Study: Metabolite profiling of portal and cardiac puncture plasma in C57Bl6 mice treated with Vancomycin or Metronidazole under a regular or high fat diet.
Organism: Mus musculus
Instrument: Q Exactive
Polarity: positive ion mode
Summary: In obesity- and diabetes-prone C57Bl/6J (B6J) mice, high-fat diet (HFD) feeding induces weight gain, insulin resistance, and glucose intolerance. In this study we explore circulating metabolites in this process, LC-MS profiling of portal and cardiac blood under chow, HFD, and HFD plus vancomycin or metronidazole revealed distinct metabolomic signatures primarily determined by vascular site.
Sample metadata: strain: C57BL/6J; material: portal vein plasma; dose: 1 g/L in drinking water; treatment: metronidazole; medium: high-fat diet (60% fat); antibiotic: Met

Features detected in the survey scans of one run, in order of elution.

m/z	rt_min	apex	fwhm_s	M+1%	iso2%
135.078	0.33	2.1e6	1	-	-
212.072	0.33	1.0e6	1	9	7
204.048	0.34	2.5e6	1	6	4
111.091	0.34	1.8e6	2	-	-
171.148	0.34	1.4e6	12	9	-
143.958	0.34	3.1e5	2	-	-
199.179	0.34	2.9e5	1	-	-
72.080	0.35	3.8e5	2	-	-
149.022	0.35	3.7e5	2	-	-
89.059	0.35	2.9e5	2	-	-
101.115	0.35	2.8e5	1	-	-
113.107	0.36	2.4e5	3	-	-
187.179	0.36	2.2e5	2	-	-
284.205	0.36	6.4e5	3	15	-
116.106	0.36	5.8e5	3	-	-
88.075	0.36	5.1e5	2	-	-
159.148	0.36	3.9e5	2	-	-
118.064	0.36	3.8e5	5	-	-
114.091	0.36	3.6e5	5	-	-
101.119	0.36	3.6e5	2	-	-
182.984	0.36	3.3e5	4	-	-
168.037	0.36	2.5e5	1	-	-
328.230	0.36	2.3e5	2	-	-
144.981	0.36	6.6e5	12	-	-
146.980	0.36	4.6e5	9	-	-
240.179	0.37	1.2e6	7	11	-
135.101	0.37	4.8e5	3	-	-
196.153	0.38	6.8e5	16	8	-
163.132	0.38	1.3e6	9	9	-
296.043	0.42	4.7e5	13	4	-
86.096	0.44	4.7e5	15	6	-
114.091	0.44	2.6e5	7	-	-
145.169	0.45	5.7e5	1	-	-
100.075	0.45	2.6e5	28	-	-
130.060	0.51	3.2e5	8	-	-
74.096	0.54	2.8e6	7	-	-
135.101	0.54	3.7e5	6	-	-
171.148	0.54	5.8e5	2	-	-
130.060	0.55	3.7e5	4	-	-
135.101	0.63	3.4e5	3	-	-
130.060	0.64	4.2e5	5	-	-
171.148	0.64	5.9e5	7	-	-
74.096	0.68	1.6e6	3	-	-
130.060	0.68	4.4e5	1	-	-
135.101	0.70	3.3e5	4	-	-
171.148	0.74	6.5e5	5	-	-
173.078	0.75	3.4e5	16	-	-
130.060	0.75	4.8e5	4	-	-
144.981	0.77	6.6e5	2	5	-
135.101	0.77	3.0e5	2	-	-
74.096	0.79	1.2e6	4	-	-
171.148	0.79	6.1e5	4	-	-
85.039	0.82	2.3e5	27	-	-
173.078	0.82	3.7e5	6	-	-
74.096	0.83	1.1e6	2	-	-
135.101	0.87	2.9e5	5	-	-
74.096	0.88	1.0e6	2	-	-
223.987	0.88	4.9e5	36	-	-
173.077	0.89	3.9e5	2	-	-
79.021	0.92	8.1e5	31	-	-
100.075	0.92	2.4e5	32	-	-
171.148	0.92	6.7e5	7	-	-
130.060	0.95	5.2e5	7	-	-
171.148	0.95	6.0e5	3	-	-
194.065	0.98	8.7e5	6	7	-
177.038	0.98	1.2e6	6	-	-
171.148	0.99	5.6e5	2	-	-
396.786	1.00	2.5e5	6	-	-
398.784	1.01	2.6e5	6	-	-
74.096	1.01	9.3e5	11	-	-
198.184	1.02	7.5e5	80	-	-
256.174	1.02	4.0e5	76	-	-
154.049	1.02	3.9e5	7	-	-
318.876	1.02	3.5e5	5	-	-
171.148	1.03	5.8e5	1	-	-
211.111	1.04	3.0e5	7	-	-
134.059	1.05	2.6e6	7	9	-
151.096	1.05	1.9e6	56	-	-
168.122	1.05	4.0e5	53	-	-
300.199	1.06	3.8e5	77	-	-
135.101	1.06	3.1e5	20	-	-
254.992	1.08	3.2e5	9	-	-
369.349	1.10	9.1e5	6	28	4
86.096	1.11	5.3e5	5	4	-
250.986	1.13	1.3e6	19	-	-
130.060	1.13	4.6e5	4	-	-
171.148	1.14	6.3e5	12	-	-
131.533	1.14	2.3e5	10	-	-
111.020	1.14	2.3e5	60	-	-
74.096	1.16	9.2e5	4	-	-
83.060	1.18	2.4e5	88	-	-
196.125	1.18	2.4e5	70	-	-
239.147	1.19	9.8e5	76	-	-
241.002	1.20	5.5e5	8	-	-
130.060	1.20	5.3e5	4	-	-
144.981	1.22	2.6e5	7	-	-
195.122	1.23	2.8e6	72	-	-
130.060	1.24	5.3e5	2	-	-
74.096	1.25	9.2e5	4	-	-
163.132	1.25	8.2e5	7	-	-
